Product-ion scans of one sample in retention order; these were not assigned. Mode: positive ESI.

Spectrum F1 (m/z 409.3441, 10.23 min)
peak 109.1029 107, peak 147.1208 114, peak 161.1319 249, peak 175.1500 161, peak 203.1893 199,
peak 204.1821 98, peak 205.1523 192, peak 215.1808 123, peak 217.1944 151, peak 218.1160 120,
peak 245.1970 136, peak 252.2438 155, peak 286.1330 132, peak 371.2011 101, peak 391.3247 170,
peak 407.1991 177, peak 407.2736 126, peak 409.3470 1000

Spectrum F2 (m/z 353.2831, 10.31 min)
peak 75.0257 95, peak 109.0648 84, peak 125.0197 87, peak 125.1307 106, peak 139.0843 109,
peak 147.0735 70, peak 169.0226 67, peak 170.1111 67, peak 204.0088 101, peak 209.0735 76,
peak 330.8035 67, peak 331.3036 146, peak 349.1840 64, peak 351.1754 123, peak 351.2068 67,
peak 351.2939 182, peak 351.3358 67, peak 353.2830 1000

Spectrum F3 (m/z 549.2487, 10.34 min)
peak 390.1883 55, peak 405.2027 55, peak 421.2334 57, peak 434.1695 46, peak 447.1765 46,
peak 448.2228 73, peak 461.2005 106, peak 462.1916 54, peak 476.2182 180, peak 477.2196 101,
peak 488.2289 50, peak 491.2831 66, peak 503.2484 160, peak 504.2436 53, peak 521.2523 85,
peak 526.9921 49, peak 528.9997 62, peak 549.2510 1000

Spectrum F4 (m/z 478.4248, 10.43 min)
peak 83.0876 22, peak 115.0780 28, peak 121.1061 26, peak 137.0589 849, peak 138.0607 64,
peak 363.1859 24, peak 417.3726 1000, peak 418.3315 26, peak 418.3789 210, peak 419.3482 28,
peak 419.3824 30, peak 431.3958 20, peak 459.2603 24, peak 478.4282 76

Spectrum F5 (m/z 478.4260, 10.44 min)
peak 137.0584 1000, peak 138.0631 97, peak 151.0623 24, peak 153.0020 26, peak 417.3744 627,
peak 418.3764 268, peak 419.3770 26, peak 478.4290 66

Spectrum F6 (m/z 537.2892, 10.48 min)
peak 142.0246 513, peak 223.0619 109, peak 225.0401 105, peak 285.0097 74, peak 299.0603 77,
peak 355.0662 120, peak 356.0709 72, peak 371.0887 104, peak 373.0893 70, peak 421.2369 73,
peak 433.2003 84, peak 435.2508 86, peak 447.2150 112, peak 449.2211 88, peak 509.2936 85,
peak 534.2576 71, peak 535.2708 825, peak 537.2822 1000

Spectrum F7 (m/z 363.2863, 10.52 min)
peak 82.9414 36, peak 97.0636 38, peak 121.0914 71, peak 164.0836 52, peak 167.0898 55,
peak 193.1223 40, peak 223.0758 50, peak 226.0757 33, peak 269.2569 55, peak 297.0442 45,
peak 316.1475 57, peak 336.8897 43, peak 339.2170 83, peak 340.2239 41, peak 361.1429 40,
peak 361.2386 40, peak 361.3280 31, peak 363.2880 1000

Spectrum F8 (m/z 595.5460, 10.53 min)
peak 132.9740 45, peak 137.0593 74, peak 138.0547 40, peak 154.0498 106, peak 172.1261 44,
peak 188.0696 103, peak 209.0817 58, peak 261.2139 42, peak 313.3164 52, peak 319.2605 63,
peak 324.2683 41, peak 389.3416 71, peak 433.3857 41, peak 577.5490 65, peak 592.2576 52,
peak 593.2748 57, peak 593.4276 45, peak 595.5508 1000

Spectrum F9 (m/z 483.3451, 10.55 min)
peak 121.0608 439, peak 123.0780 394, peak 138.0646 349, peak 153.9717 333, peak 154.0622 379,
peak 165.0931 425, peak 184.0782 379, peak 209.0706 425, peak 240.1000 364, peak 246.2272 425,
peak 299.3440 621, peak 313.2749 485, peak 357.9790 425, peak 435.2746 530, peak 436.2992 333,
peak 462.7931 425, peak 465.3789 349, peak 481.3587 1000

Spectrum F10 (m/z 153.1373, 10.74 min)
peak 84.9362 77, peak 134.9228 39, peak 137.0950 59, peak 142.9498 62, peak 153.1395 1000

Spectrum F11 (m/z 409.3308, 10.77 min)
peak 85.1009 504, peak 113.1304 243, peak 141.1626 226, peak 151.0745 738, peak 165.0891 458,
peak 177.0903 577, peak 179.1069 297, peak 181.0855 195, peak 191.1060 287, peak 205.1208 199,
peak 251.1632 216, peak 265.1786 420, peak 279.1951 391, peak 293.2104 389, peak 307.2260 271,
peak 321.2416 304, peak 391.3192 377, peak 409.3318 1000

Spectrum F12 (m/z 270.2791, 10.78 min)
peak 86.1047 101, peak 109.0550 45, peak 122.1040 105, peak 133.1060 143, peak 187.1672 73,
peak 190.0902 77, peak 202.1732 77, peak 211.1488 84, peak 217.1268 77, peak 247.9678 84,
peak 270.2797 1000

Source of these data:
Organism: Mus musculus
Acquired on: maXis
Data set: CalTech murine model autism study
Repository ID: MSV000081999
